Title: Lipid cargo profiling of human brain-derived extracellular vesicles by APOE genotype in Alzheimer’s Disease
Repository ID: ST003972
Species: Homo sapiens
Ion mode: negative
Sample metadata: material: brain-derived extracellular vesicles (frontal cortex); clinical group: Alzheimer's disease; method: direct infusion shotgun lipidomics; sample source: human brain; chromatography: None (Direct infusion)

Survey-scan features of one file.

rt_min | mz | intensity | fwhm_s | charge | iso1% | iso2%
0.03 | 627.561 | 7.3e5 | 28 | - | - | -
0.03 | 611.097 | 3.0e5 | 3 | - | - | -
0.03 | 716.525 | 2.7e5 | 49 | - | - | -
0.03 | 701.533 | 1.9e5 | 54 | - | - | -
0.03 | 780.535 | 1.8e5 | 49 | - | - | -
0.03 | 644.961 | 1.0e5 | 4 | - | - | -
0.03 | 722.513 | 8.8e4 | 4 | - | - | -
0.03 | 832.609 | 8.7e4 | 31 | - | - | -
0.03 | 833.649 | 8.1e4 | 27 | - | - | -
0.04 | 744.447 | 8.1e4 | 16 | 2 | 66 | -
0.04 | 644.503 | 8.1e4 | 19 | - | - | -
0.04 | 694.958 | 6.4e4 | 5 | - | - | -
0.05 | 826.491 | 1.0e5 | 29 | - | - | -
0.05 | 784.515 | 7.2e4 | 9 | - | - | -
0.06 | 599.530 | 8.3e5 | 28 | 1 | 39 | -
0.06 | 628.564 | 3.6e5 | 15 | - | - | -
0.06 | 629.559 | 1.9e5 | 17 | - | - | -
0.06 | 860.675 | 1.3e5 | 6 | - | - | -
0.06 | 851.660 | 8.4e4 | 8 | - | - | -
0.06 | 847.628 | 7.5e4 | 17 | - | - | -
0.06 | 724.530 | 7.1e4 | 15 | - | - | -
0.06 | 886.655 | 6.8e4 | 8 | - | - | -
0.06 | 881.521 | 6.5e4 | 14 | - | - | -
0.09 | 798.531 | 8.5e4 | 11 | - | - | -
0.09 | 822.530 | 8.0e4 | 8 | - | - | -
0.09 | 597.430 | 6.3e4 | 12 | - | - | -
0.10 | 677.368 | 1.2e5 | 9 | - | - | -
0.10 | 717.528 | 1.2e5 | 57 | - | - | -
0.10 | 727.530 | 9.1e4 | 10 | - | - | -
0.11 | 671.467 | 6.3e4 | 4 | - | - | -
0.12 | 728.525 | 9.4e4 | 10 | - | - | -
0.13 | 820.486 | 1.0e5 | 15 | - | - | -
0.15 | 746.514 | 7.9e4 | 10 | - | - | -
0.16 | 870.624 | 6.6e4 | 9 | - | - | -
0.18 | 875.613 | 1.2e5 | 91 | - | - | -
0.18 | 798.565 | 1.2e5 | 13 | - | - | -
0.19 | 819.520 | 7.2e4 | 28 | - | - | -
0.19 | 828.540 | 6.8e4 | 7 | - | - | -
0.21 | 764.538 | 6.9e4 | 7 | - | - | -
0.22 | 762.567 | 4.2e5 | 69 | 1 | 42 | 36
0.22 | 876.671 | 3.4e5 | 87 | - | - | -
0.22 | 849.663 | 3.0e5 | 71 | - | - | -
0.22 | 842.629 | 1.6e5 | 72 | - | - | -
0.22 | 832.646 | 1.5e5 | 26 | - | - | -
0.22 | 860.675 | 1.3e5 | 7 | - | - | -
0.22 | 880.612 | 1.0e5 | 9 | - | - | -
0.23 | 816.534 | 2.1e5 | 103 | 1 | 53 | -
0.23 | 873.680 | 1.8e5 | 72 | 1 | 34 | -
0.23 | 819.493 | 1.7e5 | 54 | - | - | -
0.23 | 858.626 | 1.7e5 | 76 | 1 | 54 | -
0.23 | 845.568 | 1.3e5 | 16 | - | - | -
0.23 | 818.551 | 1.3e5 | 19 | - | - | -
0.23 | 878.668 | 1.2e5 | 43 | - | - | -
0.23 | 833.632 | 6.8e4 | 15 | - | - | -
0.23 | 799.567 | 6.7e4 | 9 | - | - | -
0.23 | 820.516 | 6.6e4 | 10 | - | - | -
0.23 | 608.321 | 6.4e4 | 13 | - | - | -
0.23 | 740.502 | 2.3e5 | 31 | - | - | -
0.23 | 601.324 | 7.0e4 | 13 | - | - | -
0.24 | 808.511 | 6.3e4 | 25 | - | - | -
0.25 | 642.947 | 6.3e4 | 4 | - | - | -
0.30 | 660.555 | 6.8e4 | 10 | - | - | -
0.31 | 601.324 | 6.5e4 | 25 | - | - | -
0.32 | 632.493 | 7.8e4 | 38 | - | - | -
0.33 | 752.561 | 9.3e4 | 12 | - | - | -
0.33 | 919.676 | 8.1e4 | 6 | - | - | -
0.33 | 715.005 | 7.4e4 | 15 | - | - | -
0.34 | 819.616 | 6.3e4 | 9 | - | - | -
0.37 | 793.537 | 1.7e5 | 75 | - | - | -
0.37 | 756.520 | 8.1e4 | 52 | - | - | -
0.37 | 823.532 | 6.5e4 | 23 | - | - | -
0.38 | 770.571 | 6.6e4 | 7 | - | - | -
0.39 | 820.515 | 7.5e4 | 5 | - | - | -
0.39 | 581.330 | 7.3e4 | 10 | - | - | -
0.39 | 774.966 | 6.5e4 | 7 | - | - | -
0.42 | 888.670 | 4.6e5 | 72 | - | - | -
0.42 | 875.659 | 2.6e5 | 64 | - | - | -
0.42 | 763.554 | 2.6e5 | 103 | - | - | -
0.42 | 751.529 | 8.6e4 | 15 | - | - | -
0.42 | 881.521 | 8.3e4 | 52 | - | - | -
0.42 | 650.369 | 6.4e4 | 11 | - | - | -
0.43 | 851.660 | 8.0e4 | 17 | - | - | -
0.43 | 709.442 | 7.6e4 | 39 | - | - | -
0.43 | 765.527 | 6.6e4 | 21 | - | - | -
0.43 | 870.625 | 6.4e4 | 14 | - | - | -
0.44 | 741.506 | 1.1e5 | 63 | - | - | -
0.44 | 870.551 | 7.5e4 | 33 | - | - | -
0.44 | 796.562 | 2.7e5 | 10 | - | - | -
0.45 | 688.267 | 8.6e4 | 86 | - | - | -
0.46 | 830.555 | 7.7e4 | 39 | - | - | -
0.47 | 834.624 | 5.8e5 | 69 | 1 | 52 | -
0.47 | 846.643 | 4.9e5 | 72 | - | - | -
0.47 | 872.677 | 3.6e5 | 72 | - | - | -
0.47 | 861.663 | 2.2e5 | 49 | - | - | -
0.47 | 844.564 | 2.0e5 | 73 | - | - | -
0.47 | 655.508 | 1.9e5 | 58 | - | - | -
0.47 | 852.507 | 1.7e5 | 8 | - | - | -
0.47 | 780.570 | 1.6e5 | 6 | - | - | -
0.47 | 835.647 | 1.2e5 | 3 | - | - | -
0.47 | 814.525 | 1.0e5 | 57 | - | - | -
